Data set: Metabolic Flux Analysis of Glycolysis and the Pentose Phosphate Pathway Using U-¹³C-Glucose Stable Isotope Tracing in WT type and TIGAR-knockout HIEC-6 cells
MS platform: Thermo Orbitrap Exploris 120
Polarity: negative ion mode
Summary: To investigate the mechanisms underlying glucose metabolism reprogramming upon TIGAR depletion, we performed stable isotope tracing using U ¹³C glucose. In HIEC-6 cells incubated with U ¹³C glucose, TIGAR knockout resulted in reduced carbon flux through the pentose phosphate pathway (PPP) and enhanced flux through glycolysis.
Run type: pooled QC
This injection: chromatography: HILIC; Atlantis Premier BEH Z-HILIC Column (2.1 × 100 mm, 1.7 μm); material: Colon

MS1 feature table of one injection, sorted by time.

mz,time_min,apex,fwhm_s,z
483.986,4.23,2.9e5,5,-
518.027,4.24,1.3e6,3,1
846.039,4.24,1.2e6,3,-
436.024,4.24,1.0e6,3,-
928.043,4.24,7.8e5,3,-
944.006,4.24,6.5e5,10,-
567.006,4.24,6.1e5,17,-
726.994,4.24,4.0e5,10,-
891.998,4.24,2.9e5,9,1
974.023,4.24,1.8e5,4,-
591.024,4.25,4.7e5,10,-
985.508,4.25,4.1e5,5,-
1026.009,4.25,7.4e5,10,-
482.983,4.25,7.0e5,14,-
447.034,4.25,3.4e5,10,-
1034.003,4.25,1.8e5,4,-
480.984,4.26,1.0e6,14,-
731.012,4.26,8.1e5,17,-
862.003,4.26,5.5e5,7,-
398.981,4.26,4.1e5,14,-
644.989,4.26,3.9e5,10,-
562.987,4.27,4.9e5,11,-
944.509,4.27,3.9e5,10,-
996.989,4.27,3.6e5,6,-
646.989,4.27,2.6e5,10,-
1038.492,4.27,2.1e5,5,-
955.987,4.28,4.5e5,6,-
485.002,4.28,2.0e5,11,-
1037.990,4.28,4.3e5,6,1
997.491,4.28,2.1e5,7,-
792.482,4.28,2.1e5,6,-
862.504,4.28,2.0e5,7,-
956.487,4.28,1.9e5,5,-
914.987,4.29,3.5e5,7,2
874.484,4.29,2.4e5,7,-
780.000,4.30,2.5e5,7,-
423.112,4.30,5.8e5,3,1
832.987,4.30,3.4e5,7,2
967.968,4.30,2.9e5,7,1
997.962,4.30,2.4e5,12,1
